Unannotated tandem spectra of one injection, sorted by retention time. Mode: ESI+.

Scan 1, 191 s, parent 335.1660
<peaks>
(105.031, 250)
(106.039, 269)
(111.059, 213)
(133.064, 231)
(139.058, 222)
(149.057, 741)
(150.060, 1000)
(153.050, 241)
(185.112, 352)
(197.012, 222)
(211.157, 241)
(235.054, 287)
(273.176, 231)
(302.198, 231)
</peaks>

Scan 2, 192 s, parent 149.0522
<peaks>
(105.033, 1000)
(106.037, 107)
(107.081, 42)
(130.013, 26)
</peaks>

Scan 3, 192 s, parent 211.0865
<peaks>
(105.032, 458)
(106.035, 41)
(149.058, 1000)
(150.062, 130)
</peaks>

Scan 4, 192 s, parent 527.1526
<peaks>
(125.058, 37)
(138.028, 32)
(140.044, 72)
(153.053, 133)
(154.060, 56)
(181.048, 1000)
(182.052, 76)
(185.080, 213)
(186.083, 29)
(199.060, 105)
(233.077, 60)
(325.088, 80)
(343.100, 264)
(344.102, 60)
</peaks>

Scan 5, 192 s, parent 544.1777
<peaks>
(105.035, 54)
(140.044, 53)
(149.059, 81)
(153.053, 192)
(181.048, 1000)
(182.050, 100)
(185.078, 229)
(199.058, 176)
(233.075, 78)
(293.109, 60)
(335.145, 53)
(337.102, 790)
(343.099, 305)
(344.104, 54)
</peaks>

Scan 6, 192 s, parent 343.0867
<peaks>
(105.032, 314)
(109.028, 40)
(122.036, 65)
(123.078, 42)
(133.061, 51)
(134.986, 39)
(137.057, 55)
(163.073, 1000)
(164.077, 139)
(181.047, 159)
(182.086, 49)
(199.056, 40)
(217.107, 68)
(325.089, 117)
</peaks>

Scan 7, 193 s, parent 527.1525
<peaks>
(110.035, 24)
(125.057, 66)
(139.037, 25)
(140.045, 41)
(153.052, 134)
(154.061, 27)
(181.048, 1000)
(182.051, 108)
(185.078, 270)
(199.058, 114)
(325.089, 123)
(326.092, 38)
(343.100, 226)
(344.102, 55)
</peaks>

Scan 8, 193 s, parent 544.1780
<peaks>
(110.036, 48)
(139.039, 52)
(149.056, 93)
(153.054, 110)
(155.065, 84)
(181.048, 1000)
(182.053, 92)
(185.079, 243)
(199.059, 226)
(233.078, 61)
(325.094, 67)
(337.104, 459)
(343.100, 237)
(440.118, 65)
</peaks>

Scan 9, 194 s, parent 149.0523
<peaks>
(105.033, 1000)
(106.037, 121)
(113.984, 21)
(147.110, 27)
</peaks>

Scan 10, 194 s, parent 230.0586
<peaks>
(105.032, 516)
(106.035, 66)
(109.101, 69)
(149.058, 1000)
(150.061, 360)
(151.060, 38)
(179.003, 65)
(193.125, 43)
(209.062, 77)
(211.095, 643)
(212.098, 172)
(213.100, 69)
(216.147, 46)
(225.064, 42)
</peaks>

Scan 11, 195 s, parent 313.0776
<peaks>
(105.032, 468)
(133.066, 108)
(149.059, 1000)
(150.063, 122)
(151.036, 163)
(177.090, 224)
(199.085, 81)
(210.993, 81)
(211.072, 113)
(223.088, 90)
(236.168, 81)
(251.200, 84)
(279.138, 198)
(311.251, 93)
</peaks>

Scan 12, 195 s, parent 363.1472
<peaks>
(105.034, 425)
(106.036, 145)
(131.044, 150)
(163.075, 1000)
(164.077, 285)
(165.077, 164)
(173.077, 206)
(202.096, 135)
(217.104, 290)
(229.070, 135)
(243.096, 234)
(250.108, 131)
(267.089, 131)
(345.183, 140)
</peaks>

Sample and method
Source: Homo sapiens
Acquired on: maXis
Material: skin swab
Title: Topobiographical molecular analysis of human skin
